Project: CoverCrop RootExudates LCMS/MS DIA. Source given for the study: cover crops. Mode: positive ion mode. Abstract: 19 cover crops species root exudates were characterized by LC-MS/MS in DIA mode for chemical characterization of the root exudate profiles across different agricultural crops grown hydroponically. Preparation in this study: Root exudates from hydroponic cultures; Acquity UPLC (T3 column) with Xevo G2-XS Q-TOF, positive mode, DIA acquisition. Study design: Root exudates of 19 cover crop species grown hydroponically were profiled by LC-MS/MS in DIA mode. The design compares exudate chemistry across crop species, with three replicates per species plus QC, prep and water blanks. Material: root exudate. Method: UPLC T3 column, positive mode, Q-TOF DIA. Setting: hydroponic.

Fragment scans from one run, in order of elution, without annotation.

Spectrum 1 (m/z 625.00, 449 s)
- 321.146 <100>
- 211.076 <82>
- 351.157 <42>
- 499.296 <21>
- 322.150 <18>
- 593.386 <18>
- 353.172 <17>
- 310.181 <16>
- 152.062 <15>
- 211.112 <13>

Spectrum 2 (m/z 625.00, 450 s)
- 321.146 <100>
- 211.076 <79>
- 351.157 <69>
- 353.172 <44>
- 189.091 <28>
- 593.387 <21>
- 322.149 <18>
- 499.296 <17>
- 283.169 <15>
- 152.062 <15>

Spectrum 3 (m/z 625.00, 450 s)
- 353.172 <100>
- 351.157 <93>
- 321.146 <78>
- 211.076 <57>
- 189.091 <49>
- 313.180 <27>
- 593.385 <21>
- 354.175 <20>
- 283.169 <18>
- 265.159 <18>

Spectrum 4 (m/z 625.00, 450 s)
- 353.173 <100>
- 351.157 <56>
- 189.091 <45>
- 321.147 <28>
- 313.180 <25>
- 354.176 <21>
- 211.076 <20>
- 175.075 <13>
- 283.169 <12>
- 241.123 <12>

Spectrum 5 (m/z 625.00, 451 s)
- 353.172 <100>
- 189.091 <40>
- 351.156 <38>
- 313.180 <25>
- 354.176 <20>
- 321.146 <12>
- 241.123 <12>
- 285.185 <12>
- 175.075 <11>
- 171.080 <10>

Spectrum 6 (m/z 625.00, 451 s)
- 353.172 <100>
- 189.091 <38>
- 351.157 <27>
- 313.180 <25>
- 354.176 <20>
- 285.185 <12>
- 241.122 <11>
- 175.076 <10>
- 229.122 <9>
- 171.080 <9>

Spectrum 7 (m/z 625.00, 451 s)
- 353.172 <100>
- 189.091 <37>
- 313.180 <24>
- 351.157 <21>
- 354.176 <20>
- 315.195 <13>
- 285.185 <12>
- 241.123 <11>
- 229.122 <10>
- 175.075 <9>

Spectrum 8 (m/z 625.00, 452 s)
- 353.172 <100>
- 189.091 <34>
- 313.180 <24>
- 315.195 <24>
- 354.175 <20>
- 351.156 <17>
- 285.185 <12>
- 241.122 <11>
- 229.123 <10>
- 503.319 <9>

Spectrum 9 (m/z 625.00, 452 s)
- 353.172 <100>
- 315.195 <41>
- 189.091 <34>
- 313.180 <26>
- 354.176 <20>
- 351.157 <18>
- 285.185 <12>
- 503.319 <12>
- 241.122 <11>
- 229.122 <11>

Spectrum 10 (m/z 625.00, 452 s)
- 353.172 <100>
- 315.195 <67>
- 189.090 <37>
- 313.180 <30>
- 351.157 <24>
- 354.175 <20>
- 503.319 <19>
- 300.268 <16>
- 211.111 <14>
- 128.062 <13>

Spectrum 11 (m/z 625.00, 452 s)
- 353.172 <100>
- 315.195 <94>
- 351.157 <39>
- 503.318 <35>
- 607.380 <34>
- 189.090 <34>
- 313.180 <33>
- 300.269 <33>
- 319.131 <22>
- 211.112 <22>

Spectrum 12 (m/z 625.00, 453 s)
- 353.172 <100>
- 607.380 <36>
- 351.156 <29>
- 315.195 <28>
- 300.268 <24>
- 503.318 <23>
- 579.385 <22>
- 354.176 <20>
- 494.296 <19>
- 589.370 <19>
